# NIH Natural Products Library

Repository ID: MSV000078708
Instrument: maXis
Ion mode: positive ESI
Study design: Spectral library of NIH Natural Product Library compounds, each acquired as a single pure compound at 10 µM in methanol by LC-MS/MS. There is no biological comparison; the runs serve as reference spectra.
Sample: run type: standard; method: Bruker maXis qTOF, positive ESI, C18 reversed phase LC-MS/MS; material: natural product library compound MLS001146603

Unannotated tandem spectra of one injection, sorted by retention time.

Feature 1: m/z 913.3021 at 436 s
mz = 110.9631; 134.0890; 145.0988; 156.1349; 157.7980; 226.9544; 243.0616; 246.0807; 267.0463; 281.8057; 300.1375; 317.2549; 326.1971; 384.2220; 398.8119; 399.2079; 399.6975; 400.2128; 400.3993; 401.2041; 403.3118; 489.3139; 537.3910; 538.3717; 538.4336; 539.3928; 549.0361; 847.2877
Abundance = 5; 5; 4; 4; 4; 3; 4; 5; 5; 5; 8; 3; 4; 4; 4; 100; 4; 23; 4; 18; 4; 5; 5; 4; 4; 4; 4; 5

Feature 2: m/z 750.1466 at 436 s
mz = 232.9603; 234.1343; 240.9747; 277.0118; 286.2702; 287.0992; 299.0166; 331.2019; 387.1730; 401.1922; 497.8477; 505.1884; 509.1911; 512.8353; 537.3969; 638.4930; 693.3552; 694.3435; 696.3620; 699.5988; 709.3771; 709.6312; 710.3759; 711.3599; 711.3951; 711.5411; 712.3676; 725.6043
Abundance = 22; 26; 31; 19; 21; 19; 22; 22; 20; 20; 23; 24; 22; 24; 27; 26; 38; 23; 31; 22; 100; 21; 48; 51; 34; 25; 30; 22

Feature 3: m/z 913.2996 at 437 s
mz = 143.0399; 165.0090; 197.9760; 237.0645; 242.8636; 266.9722; 276.1122; 300.1368; 306.8876; 310.2228; 354.8382; 361.1116; 362.9293; 364.2841; 377.9986; 380.9102; 383.3417; 395.1765; 397.2523; 399.2097; 399.2701; 400.2148; 401.2151; 401.2889; 407.2072; 450.1777; 463.8820; 737.8107
Abundance = 7; 7; 7; 6; 8; 7; 7; 6; 6; 7; 6; 8; 7; 6; 6; 8; 8; 9; 6; 100; 6; 30; 20; 6; 8; 7; 9; 6

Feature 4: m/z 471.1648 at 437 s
mz = 133.0703; 257.0342; 260.9707; 268.0171; 271.2426; 313.2554; 385.0934; 388.0634; 427.4205; 451.2889; 469.3204; 469.4455
Abundance = 87; 98; 52; 67; 32; 67; 90; 50; 20; 100; 57; 90

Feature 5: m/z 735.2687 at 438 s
mz = 117.0942; 159.9533; 209.1603; 220.9713; 285.0397; 289.7091; 376.9545; 386.1682; 418.8112; 511.7689; 532.7584; 533.0295; 537.3878; 539.3802; 554.1744; 569.4966; 572.3118; 629.3894; 639.3849; 649.4339; 650.4487; 652.3993; 683.3714; 698.9794; 717.5013; 722.7407; 724.1271; 733.5407
Abundance = 71; 58; 58; 73; 71; 9; 82; 100; 71; 64; 60; 51; 96; 67; 60; 49; 51; 71; 36; 55; 56; 45; 58; 62; 42; 45; 36; 49

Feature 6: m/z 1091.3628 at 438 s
mz = 110.0679; 180.9409; 226.9499; 240.9594; 242.9585; 250.1851; 306.8772; 409.1486; 411.1424; 415.2143; 439.1491; 465.2419; 485.8828; 506.6669; 537.3918; 543.3673; 568.1769; 573.5933; 575.4442; 577.3323; 578.3302; 579.3303; 581.3124; 634.8988; 666.6337; 721.4464; 778.3411; 815.7376
Abundance = 13; 14; 20; 16; 18; 13; 11; 40; 36; 13; 11; 14; 11; 12; 11; 15; 12; 14; 15; 100; 54; 27; 13; 11; 11; 13; 11; 12

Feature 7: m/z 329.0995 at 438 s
mz = 116.9302; 117.9378; 120.9197; 133.8612; 134.9424; 136.9390; 138.9352; 140.9884; 144.9458; 146.9362; 162.9362; 162.9780; 164.9357; 165.9309; 180.9448; 182.9353; 202.9693; 203.8607; 207.2248; 208.9819; 216.9861; 217.9698; 220.9713; 221.0038; 222.9817; 240.2683; 274.0557; 326.2950
Abundance = 100; 45; 39; 47; 33; 29; 40; 39; 36; 40; 54; 34; 30; 35; 63; 32; 32; 39; 47; 41; 38; 37; 32; 38; 40; 38; 32; 34

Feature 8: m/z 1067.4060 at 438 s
mz = 175.9562; 220.9657; 259.9464; 265.9589; 401.9355; 449.1949; 455.1580; 465.8437; 505.2306; 517.1822; 537.3306; 537.3875; 538.4064; 539.4107; 551.4100; 552.6956; 553.2607; 553.3648; 554.2173; 554.2617; 554.3713; 555.2365; 555.3761; 556.3696; 557.8169; 560.3110; 736.5154; 1064.6073
Abundance = 9; 14; 12; 9; 13; 9; 9; 9; 11; 11; 9; 26; 11; 12; 15; 11; 59; 100; 10; 13; 51; 9; 15; 15; 9; 11; 9; 9

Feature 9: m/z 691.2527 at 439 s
mz = 113.0636; 171.0800; 180.0961; 202.9696; 243.8015; 280.8553; 283.9725; 284.8083; 312.2984; 326.1193; 337.1663; 348.1521; 367.1849; 380.4019; 387.4016; 474.1885; 537.3804; 538.4081; 562.4000; 605.4321; 606.3817; 606.4404; 607.4211; 633.1205; 649.4043; 678.8274; 688.5328; 688.6059
Abundance = 61; 41; 52; 61; 37; 31; 39; 38; 55; 40; 46; 37; 23; 24; 28; 25; 100; 38; 46; 48; 61; 39; 30; 37; 36; 30; 37; 37

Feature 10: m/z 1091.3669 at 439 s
mz = 202.1142; 221.2113; 240.9578; 242.9566; 287.0631; 320.8680; 353.1161; 374.4090; 390.7700; 396.1865; 409.1542; 410.1428; 411.1394; 412.1370; 455.3406; 503.1078; 514.8087; 537.3981; 562.3669; 575.3961; 577.0264; 577.3264; 578.0978; 578.3434; 579.3337; 580.3289; 618.3693; 620.3455
Abundance = 13; 12; 42; 23; 13; 13; 12; 14; 14; 12; 39; 14; 31; 14; 13; 13; 13; 15; 14; 13; 16; 100; 14; 42; 57; 21; 14; 12

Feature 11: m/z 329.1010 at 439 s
mz = 115.9664; 116.9329; 116.9846; 118.0115; 118.9213; 122.0562; 131.0053; 136.9415; 140.9838; 142.9949; 144.9316; 150.9884; 152.9536; 157.9586; 162.9391; 169.0374; 172.9318; 182.9357; 185.9441; 186.9768; 194.9217; 208.9649; 220.9864; 233.0310; 234.9825; 259.0295; 268.2520; 327.1732
Abundance = 39; 24; 30; 31; 31; 46; 36; 43; 33; 40; 31; 26; 34; 36; 100; 37; 36; 42; 30; 44; 32; 22; 43; 35; 25; 29; 46; 38

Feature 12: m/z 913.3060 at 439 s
mz = 135.1586; 216.9370; 226.9432; 238.9593; 262.8747; 291.0492; 303.1098; 310.3564; 314.8289; 343.2232; 351.0628; 363.1497; 363.2256; 390.9038; 397.1973; 399.2111; 400.2172; 400.3928; 401.2179; 439.8459; 503.1614; 535.3348; 537.3968; 538.4060; 551.4003; 579.3234; 592.3781; 597.1202
Abundance = 17; 21; 20; 15; 18; 23; 31; 28; 17; 17; 15; 21; 20; 20; 17; 100; 35; 25; 21; 17; 15; 21; 25; 20; 17; 15; 16; 15

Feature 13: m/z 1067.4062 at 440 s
mz = 148.9411; 228.9504; 251.2884; 269.9922; 289.8586; 297.7868; 317.2064; 329.2139; 336.8520; 338.7981; 346.8869; 380.8174; 391.1556; 437.2160; 460.8185; 499.5873; 537.3882; 538.4020; 539.4067; 551.4100; 552.4075; 553.2562; 553.3705; 553.4491; 554.2532; 554.3796; 555.3659; 556.3871
Abundance = 17; 25; 16; 17; 21; 17; 20; 17; 16; 23; 17; 18; 16; 16; 16; 19; 91; 34; 21; 54; 16; 56; 100; 19; 31; 65; 52; 36

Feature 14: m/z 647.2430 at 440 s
mz = 121.0129; 123.0123; 131.1694; 135.0060; 137.0097; 262.9004; 291.1102; 293.8161; 337.2686; 359.1782; 363.1496; 391.2997; 497.3655; 502.9828; 537.3952; 537.4412; 538.3900; 539.3900; 540.3797; 547.3325; 559.3785; 561.3892; 575.3637; 577.4040; 578.2986; 601.4075; 606.3710; 645.5554
Abundance = 75; 61; 75; 61; 92; 64; 53; 69; 58; 66; 63; 83; 95; 71; 61; 78; 53; 58; 63; 75; 51; 69; 100; 61; 53; 56; 75; 73

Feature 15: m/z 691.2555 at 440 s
mz = 116.0093; 128.0562; 159.0637; 162.9019; 170.0896; 173.1427; 173.1846; 186.0553; 197.9734; 329.2175; 359.8726; 383.1941; 397.2806; 420.2058; 473.1402; 482.5330; 511.3193; 537.3699; 537.4094; 538.3926; 540.4032; 559.2891; 606.4208; 689.5218
Abundance = 83; 100; 77; 92; 57; 34; 17; 66; 21; 53; 64; 49; 68; 77; 89; 62; 75; 74; 96; 68; 72; 57; 15; 74

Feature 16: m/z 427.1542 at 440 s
mz = 119.0798; 147.0791; 161.1033; 165.1041; 202.1538; 221.0544; 239.1285; 243.0717; 307.8091; 311.2909; 324.3175; 325.9719; 373.7199; 382.1624; 385.1758; 424.1889; 425.3087
Abundance = 80; 78; 44; 100; 58; 48; 89; 17; 53; 50; 56; 16; 64; 36; 84; 77; 44

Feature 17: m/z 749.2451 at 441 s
mz = 158.9633; 205.1075; 242.9259; 306.2851; 326.1444; 369.2051; 387.2075; 399.9707; 448.1493; 480.3277; 521.2501; 537.4043; 559.2514; 573.7417; 579.1414; 637.2687; 637.3090; 654.3338; 679.4685; 686.7738; 693.3441; 696.3416; 709.3820; 709.4641; 710.3851; 711.3676; 712.3698; 745.9266
Abundance = 17; 21; 19; 23; 17; 16; 18; 16; 15; 17; 20; 33; 19; 19; 17; 17; 19; 15; 18; 17; 34; 28; 100; 19; 82; 58; 33; 17

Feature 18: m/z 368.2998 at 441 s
mz = 115.9664; 135.1054; 142.9402; 143.9485; 143.9819; 189.0973; 200.9275; 225.8322; 268.0108; 285.0031; 285.0871; 292.0584; 295.1276; 324.3282; 334.6675; 341.1908; 341.2166
Abundance = 100; 82; 93; 26; 19; 79; 9; 44; 70; 61; 77; 30; 74; 26; 35; 28; 65

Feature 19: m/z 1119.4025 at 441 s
mz = 129.9890; 200.9163; 218.0993; 265.9556; 266.9660; 325.0526; 325.1962; 351.8382; 352.1593; 376.8506; 423.0665; 426.8164; 426.9685; 449.8235; 488.7523; 517.7480; 523.2650; 536.8831; 537.3920; 537.5012; 538.3951; 539.3969; 603.3810; 604.3249; 604.3882; 633.3408; 676.3509; 768.5836
Abundance = 14; 16; 15; 17; 17; 17; 11; 12; 17; 13; 15; 12; 15; 14; 14; 18; 12; 12; 100; 19; 88; 22; 14; 17; 17; 17; 15; 12

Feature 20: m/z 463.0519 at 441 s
mz = 128.9585; 151.0812; 157.1167; 159.0482; 177.1620; 187.0828; 207.0845; 225.1626; 243.0933; 269.0633; 281.0894; 285.0365; 295.0910; 297.0378; 298.0491; 305.0825; 308.0706; 323.0867; 336.0629; 337.0674; 350.7897; 351.0849; 352.0863; 353.0932; 380.1342; 390.1208; 407.1450; 408.1497
Abundance = 8; 7; 8; 7; 8; 8; 7; 7; 7; 7; 13; 10; 15; 13; 8; 9; 13; 12; 8; 10; 7; 100; 15; 15; 7; 7; 43; 22

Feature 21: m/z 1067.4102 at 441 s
mz = 127.9592; 185.9005; 265.9554; 275.0617; 331.7754; 332.9074; 383.1822; 400.1775; 417.8019; 465.7660; 537.3885; 538.3942; 538.4564; 540.2094; 550.3255; 551.3890; 551.4196; 553.0649; 553.2530; 553.3595; 554.2466; 554.3655; 555.4311; 555.8064; 556.3555; 559.4487; 643.8671; 701.0966
Abundance = 13; 12; 14; 13; 14; 14; 18; 14; 12; 12; 53; 33; 16; 15; 15; 21; 27; 13; 27; 100; 12; 30; 17; 17; 13; 16; 12; 12

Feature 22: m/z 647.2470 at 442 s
mz = 118.9950; 121.0162; 122.0099; 138.0125; 153.0052; 230.9966; 235.0556; 236.1400; 240.9507; 256.2404; 259.0261; 270.2505; 291.1406; 294.9326; 297.9377; 374.2893; 391.2931; 409.2904; 430.2935; 437.7735; 509.9158; 527.4020; 538.4063; 562.3511; 562.3995; 564.4120; 600.4655; 645.5953
Abundance = 100; 72; 62; 54; 45; 51; 49; 49; 55; 51; 42; 56; 68; 48; 56; 55; 68; 46; 62; 55; 56; 61; 55; 45; 69; 45; 48; 61

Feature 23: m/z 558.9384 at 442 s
mz = 104.1426; 106.0032; 124.9135; 144.0726; 158.9581; 164.9301; 199.0136; 204.0455; 213.1282; 223.2107; 226.0654; 283.2584; 286.2710; 301.0583; 301.1999; 334.9441; 371.1846; 373.1043; 441.3160; 456.5599; 470.1747; 485.3260; 556.3555; 557.4169
Abundance = 61; 31; 44; 74; 88; 41; 48; 62; 67; 46; 66; 79; 62; 33; 51; 33; 41; 100; 59; 49; 59; 66; 61; 61

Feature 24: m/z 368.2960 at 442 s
mz = 105.0606; 113.0719; 146.0237; 176.9051; 225.2671; 260.2029; 267.0016; 281.0519; 321.7703; 324.3289; 337.1843
Abundance = 74; 100; 32; 65; 65; 61; 63; 47; 66; 77; 87

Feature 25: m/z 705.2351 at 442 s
mz = 158.9645; 186.8814; 226.9491; 236.9727; 368.0585; 379.9243; 392.9957; 400.2054; 407.3038; 425.1401; 432.0995; 464.9159; 537.3947; 538.4033; 539.3712; 549.3174; 572.3026; 619.4085; 645.3678; 648.4304; 659.4337; 662.4577; 686.8099; 693.3557; 701.9559; 703.2800; 703.4876
Abundance = 100; 62; 37; 44; 54; 30; 44; 68; 48; 46; 16; 57; 95; 48; 79; 25; 70; 46; 41; 40; 48; 33; 52; 51; 83; 38; 35

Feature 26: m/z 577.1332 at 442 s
mz = 134.9989; 140.1390; 168.9338; 170.9315; 178.9386; 186.9467; 189.0780; 222.9491; 240.9592; 243.7454; 255.2251; 318.1888; 319.9414; 339.1570; 350.1302; 351.1029; 371.1616; 372.1669; 395.2122; 409.1253; 409.1535; 451.2976; 454.9920; 540.3453; 540.8626; 573.3409; 573.5220; 575.4135
Abundance = 18; 25; 27; 24; 27; 36; 27; 23; 100; 10; 27; 34; 25; 26; 18; 11; 20; 31; 23; 13; 20; 21; 25; 49; 38; 24; 15; 34

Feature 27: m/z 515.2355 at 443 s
mz = 98.1209; 101.1184; 102.0934; 105.0004; 107.0777; 113.1292; 114.9571; 115.0221; 119.0169; 133.0318; 143.0166; 144.0225; 145.0113; 161.0266; 163.0265; 175.1136; 176.1147; 194.1113; 200.8684; 202.1115; 205.1218; 248.1271; 262.0590; 266.1410; 271.0038; 309.1726; 386.1806; 494.1574
Abundance = 5; 4; 5; 18; 4; 5; 6; 31; 5; 18; 100; 7; 8; 7; 6; 9; 7; 4; 6; 5; 5; 8; 5; 8; 6; 4; 5; 5

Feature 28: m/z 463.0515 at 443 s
mz = 122.9506; 174.0716; 175.0361; 193.1282; 201.0490; 227.0663; 249.0943; 252.7735; 263.1298; 281.0956; 283.0511; 293.0458; 298.0412; 305.0819; 311.2267; 323.0901; 324.0811; 324.1078; 336.0782; 341.0881; 351.0840; 352.0878; 365.1248; 392.1562; 407.1447; 409.1250; 409.1362; 461.3486
Abundance = 17; 18; 17; 18; 21; 20; 17; 17; 18; 17; 28; 22; 23; 17; 23; 59; 17; 17; 17; 17; 100; 31; 18; 22; 30; 24; 19; 24

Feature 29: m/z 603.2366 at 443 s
mz = 107.9630; 147.0816; 177.1145; 188.0534; 201.1280; 228.1382; 271.1710; 274.1406; 292.1538; 293.1548; 346.1202; 369.2130; 370.1926; 371.2158; 430.2133; 443.3006; 449.0390; 465.5089; 482.3409; 487.2226; 495.9597; 512.1750; 517.3483; 537.3946; 538.0045; 538.3932; 549.3368; 580.6418
Abundance = 27; 28; 21; 29; 21; 24; 21; 26; 25; 22; 27; 21; 45; 22; 24; 20; 22; 22; 21; 27; 22; 23; 34; 100; 27; 52; 19; 33

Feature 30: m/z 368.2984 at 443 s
mz = 100.1142; 114.0743; 184.8980; 193.0894; 248.9467; 279.1270; 320.1199; 321.9207; 324.3212
Abundance = 100; 11; 83; 11; 64; 26; 89; 70; 70

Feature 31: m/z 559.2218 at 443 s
mz = 185.0821; 226.9403; 231.0907; 237.0005; 263.1136; 283.2621; 290.8592; 313.0869; 333.2202; 357.1294; 409.1661; 433.1184; 473.3396; 497.4324; 537.7045; 539.4189; 551.9381; 553.6321; 557.3002; 557.4412
Abundance = 66; 53; 94; 85; 74; 79; 26; 53; 51; 77; 55; 28; 77; 66; 28; 62; 23; 77; 100; 60

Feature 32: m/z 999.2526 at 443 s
mz = 129.9891; 216.0995; 226.9493; 265.9687; 277.0428; 314.1443; 353.8160; 371.1582; 437.4118; 465.1997; 484.0209; 485.2477; 485.2931; 486.2894; 486.3399; 489.3467; 526.6122; 537.3939; 538.3863; 539.3796; 571.3181; 572.3175; 647.5192; 685.6898; 744.5850; 872.6028; 893.2537; 942.7998
Abundance = 19; 19; 19; 18; 17; 22; 24; 19; 17; 18; 23; 18; 37; 21; 19; 25; 16; 100; 68; 16; 17; 17; 19; 19; 25; 17; 17; 19

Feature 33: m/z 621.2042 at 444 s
mz = 158.9666; 168.9340; 172.1151; 190.9245; 198.9463; 216.9283; 224.9509; 233.1283; 239.0640; 240.9641; 242.9586; 244.9465; 310.3110; 360.0804; 411.1348; 418.7630; 430.0629; 447.2652; 499.4185; 531.3546; 537.3961; 540.3707; 577.3371; 579.3279; 579.3956; 581.3326; 618.3942; 618.9019
Abundance = 26; 39; 18; 28; 17; 19; 17; 21; 20; 100; 39; 21; 22; 22; 29; 20; 25; 24; 24; 22; 24; 20; 21; 21; 22; 24; 26; 26

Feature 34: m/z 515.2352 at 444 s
mz = 105.0006; 105.0370; 106.9995; 107.0551; 115.0216; 115.0590; 118.8477; 133.0311; 133.0660; 139.0623; 143.0158; 144.0299; 145.0300; 146.0948; 161.0284; 174.1271; 175.1179; 202.1208; 221.1198; 230.1117; 236.7312; 248.1321; 249.1256; 266.1336; 326.7598; 344.1826; 405.2338; 459.1630
Abundance = 28; 4; 5; 6; 28; 4; 5; 12; 5; 6; 100; 4; 5; 5; 5; 5; 4; 7; 6; 5; 5; 13; 7; 9; 5; 6; 6; 5

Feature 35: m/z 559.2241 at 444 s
mz = 184.8986; 202.8565; 233.1802; 239.1473; 252.8719; 263.2010; 268.1025; 284.2816; 290.1945; 299.0250; 301.2059; 302.2169; 303.2142; 320.7080; 357.1711; 382.0074; 415.5115; 448.3818; 483.3604; 499.8773; 500.3713; 532.0389; 544.6732; 556.3380; 556.4131; 557.4334
Abundance = 96; 100; 57; 82; 69; 33; 63; 63; 45; 67; 86; 71; 61; 51; 78; 92; 75; 45; 75; 27; 55; 59; 69; 65; 55; 67

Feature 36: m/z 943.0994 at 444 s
mz = 226.9492; 227.9581; 309.0378; 311.0548; 318.1670; 341.1141; 365.0972; 368.1146; 409.1507; 414.2629; 427.3970; 430.0757; 430.2903; 449.1885; 459.1800; 461.1909; 462.2002; 537.3940; 538.3995; 649.1212; 718.1976; 757.2523; 813.2773; 814.2985; 832.3217; 885.3544; 887.3834; 888.3765
Abundance = 20; 19; 26; 27; 28; 20; 24; 17; 17; 18; 18; 25; 100; 25; 39; 28; 22; 73; 27; 19; 20; 17; 23; 20; 19; 21; 28; 24

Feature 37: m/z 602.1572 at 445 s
mz = 99.0458; 105.0690; 133.0635; 145.0732; 163.1410; 195.0999; 218.1584; 228.1416; 229.1255; 230.1540; 246.1563; 274.1379; 292.1507; 293.1573; 321.2536; 329.7094; 335.9983; 370.1930; 430.2290; 437.1376; 491.2334; 491.2687; 517.3874; 537.3989; 538.4094; 542.3396; 543.3456; 599.4154
Abundance = 24; 20; 23; 29; 23; 18; 22; 29; 24; 21; 20; 23; 37; 27; 21; 23; 20; 22; 30; 19; 20; 20; 22; 100; 32; 22; 25; 21

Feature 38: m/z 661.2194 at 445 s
mz = 151.0767; 206.0923; 269.8488; 301.2248; 309.1939; 312.1687; 327.1089; 338.0114; 342.0816; 353.1728; 359.1750; 391.4239; 477.0843; 505.3163; 537.3129; 537.4005; 543.4291; 547.1331; 553.8293; 573.4042; 576.4153; 615.4338; 658.3777; 658.4236; 659.2001; 659.3688; 659.4401; 659.6039
Abundance = 65; 94; 27; 59; 84; 84; 98; 43; 33; 73; 51; 100; 47; 67; 71; 73; 43; 53; 90; 43; 51; 59; 45; 69; 80; 33; 51; 59

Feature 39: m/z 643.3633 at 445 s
mz = 112.0881; 121.0134; 125.0940; 137.0139; 138.0034; 147.1131; 156.0163; 195.9543; 215.9593; 225.2019; 234.0807; 235.0652; 240.9648; 273.1840; 287.0871; 311.2903; 327.2277; 373.2807; 376.1870; 391.3110; 464.3163; 537.4029; 538.4068; 606.3727; 640.4234; 640.9288; 641.4283; 641.7945
Abundance = 51; 100; 42; 55; 40; 41; 49; 45; 37; 34; 47; 56; 51; 44; 46; 31; 37; 39; 35; 39; 42; 38; 35; 43; 45; 54; 66; 31

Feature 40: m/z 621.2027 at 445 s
mz = 108.9020; 109.9742; 111.0769; 168.9379; 186.9580; 190.0156; 224.9810; 232.2299; 240.9580; 241.9640; 242.9624; 244.9530; 265.0544; 268.8297; 331.0949; 333.1914; 350.2427; 409.1431; 411.1548; 537.3989; 538.3906; 539.4140; 576.4584; 580.3098; 618.8998; 619.4146; 619.4256; 619.4416
Abundance = 23; 24; 33; 32; 25; 25; 28; 24; 59; 23; 100; 22; 25; 24; 26; 23; 28; 38; 30; 36; 26; 37; 24; 28; 23; 64; 34; 42

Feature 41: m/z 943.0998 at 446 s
mz = 212.0753; 301.1969; 309.0395; 365.1003; 366.1112; 406.9394; 407.1437; 409.1600; 417.1344; 421.1726; 430.2841; 446.9460; 450.2017; 461.1969; 489.2329; 504.0890; 505.2611; 537.3869; 538.3993; 813.2901; 831.3032; 832.3097; 869.3445; 870.3418; 870.3497; 887.3726; 888.3640; 889.3693
Abundance = 33; 32; 54; 41; 43; 32; 43; 34; 35; 34; 57; 33; 44; 38; 34; 36; 75; 34; 33; 57; 100; 67; 39; 35; 43; 60; 68; 54

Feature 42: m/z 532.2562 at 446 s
mz = 111.9428; 115.0234; 117.0149; 133.0293; 143.0165; 144.0251; 145.0118; 149.9754; 161.0253; 170.0899; 179.0296; 184.8874; 184.9064; 199.1573; 216.1144; 271.0665; 297.0408; 322.7465; 343.0984; 353.0906; 353.1167; 409.1626; 409.8876; 492.2531; 496.3372; 529.3822; 530.3236; 530.4081
Abundance = 45; 43; 70; 39; 100; 52; 39; 44; 55; 34; 56; 34; 62; 47; 46; 54; 34; 32; 36; 48; 40; 39; 48; 34; 51; 41; 41; 51

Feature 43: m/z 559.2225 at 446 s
mz = 162.9098; 184.8874; 200.8602; 231.8631; 245.0092; 275.1020; 282.2785; 297.0185; 301.2051; 302.2052; 302.2309; 304.2445; 327.2530; 352.0741; 363.0972; 403.1102; 473.3320; 474.3627; 475.0869; 484.6785; 488.3529; 494.0519; 510.8568; 518.3424; 545.3889; 553.1926; 556.4414; 557.3338
Abundance = 44; 53; 46; 57; 48; 37; 31; 39; 100; 45; 49; 36; 56; 33; 29; 31; 89; 39; 55; 38; 29; 30; 33; 34; 54; 40; 38; 80

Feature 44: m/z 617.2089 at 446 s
mz = 95.1220; 159.9362; 188.9472; 196.9507; 240.9572; 270.9878; 273.0427; 275.7990; 279.2006; 313.1894; 329.1042; 333.2242; 370.2850; 397.4519; 409.1460; 446.3108; 447.2910; 516.4637; 538.3885; 571.4425; 577.3327; 577.3859; 578.2471; 579.3087; 579.3493; 580.3373; 611.2689; 615.3599
Abundance = 34; 34; 36; 49; 100; 35; 44; 56; 44; 35; 34; 43; 46; 41; 100; 41; 35; 44; 36; 39; 75; 35; 47; 50; 38; 40; 42; 35

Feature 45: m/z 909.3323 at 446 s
mz = 158.9585; 226.9826; 301.2214; 302.2205; 346.8097; 362.9190; 384.3138; 393.1427; 393.3564; 394.2682; 398.2181; 398.3055; 399.2050; 400.2091; 408.8889; 422.9077; 515.3064; 520.7649; 537.3870; 538.3885; 556.3992; 577.3381; 654.2886; 697.4564; 734.4649; 890.9603; 905.0714; 906.6408
Abundance = 94; 64; 45; 81; 54; 67; 61; 51; 55; 51; 61; 58; 100; 65; 59; 80; 41; 48; 87; 48; 46; 45; 51; 52; 49; 57; 58; 77

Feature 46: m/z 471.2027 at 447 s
mz = 109.0537; 116.0544; 133.0936; 172.1135; 172.8184; 178.0829; 212.0347; 239.0643; 259.7191; 269.0550; 285.2389; 313.3374; 321.8568; 336.2940; 367.1856; 369.1447; 371.1473; 377.0214; 377.4350; 385.2391; 403.1502; 454.2803; 465.4236; 466.0636; 468.7831; 469.3650; 469.4512
Abundance = 67; 93; 89; 67; 49; 93; 80; 75; 47; 100; 69; 36; 93; 18; 60; 40; 65; 64; 42; 87; 45; 64; 76; 16; 24; 22; 56

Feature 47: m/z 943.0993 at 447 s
mz = 141.0550; 236.2324; 294.9265; 301.2111; 310.0415; 341.0981; 365.0973; 367.1284; 417.0914; 421.1470; 421.1755; 427.2162; 428.2328; 430.3004; 431.2654; 433.1231; 464.1193; 506.2744; 537.3821; 538.3830; 689.1556; 714.4414; 773.2672; 809.2955; 813.2878; 884.9230; 887.3595; 939.6122
Abundance = 40; 38; 42; 38; 45; 52; 45; 47; 58; 43; 100; 41; 39; 47; 39; 38; 47; 42; 79; 38; 46; 39; 66; 40; 54; 39; 69; 53

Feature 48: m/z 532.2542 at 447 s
mz = 115.0225; 116.0288; 119.0865; 128.9611; 143.0179; 161.0228; 219.0708; 249.8554; 254.1522; 259.3023; 261.1580; 264.1287; 294.0078; 332.1497; 332.3456; 364.0460; 364.2017; 383.9589; 385.1610; 415.2805; 421.1618; 425.5025; 429.2879; 496.8296; 529.3340; 529.4054; 530.3801; 530.4198
Abundance = 27; 24; 27; 19; 100; 18; 25; 21; 3; 3; 29; 13; 8; 29; 11; 3; 11; 3; 20; 21; 18; 20; 21; 22; 18; 26; 24; 24

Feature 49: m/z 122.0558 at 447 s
mz = 98.0481; 106.0652; 107.0732
Abundance = 42; 100; 88

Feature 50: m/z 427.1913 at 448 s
mz = 161.1087; 217.1103; 225.8506; 245.9946; 262.1367; 285.8039; 291.0803; 300.3723; 310.2729; 311.2869; 338.7621; 352.1750; 357.1412; 373.1707; 385.1649; 392.0662; 394.3907; 401.9203; 421.3661; 425.2726
Abundance = 64; 57; 62; 9; 53; 84; 48; 100; 43; 36; 53; 50; 28; 83; 31; 43; 60; 52; 29; 41

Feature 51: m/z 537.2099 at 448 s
mz = 101.8826; 133.0594; 144.9632; 175.0497; 197.9797; 201.0241; 216.9869; 318.8010; 321.0187; 348.6510; 369.2025; 370.2141; 371.2014; 372.2106; 390.7987; 398.0598; 401.2388; 405.3155; 412.7419; 418.7478; 429.4864; 449.6688; 472.1163; 474.3937; 488.3184; 497.2961; 513.2806; 534.3539
Abundance = 59; 46; 46; 43; 56; 64; 43; 47; 45; 48; 100; 62; 53; 55; 46; 43; 49; 48; 44; 43; 46; 48; 56; 60; 53; 42; 46; 45
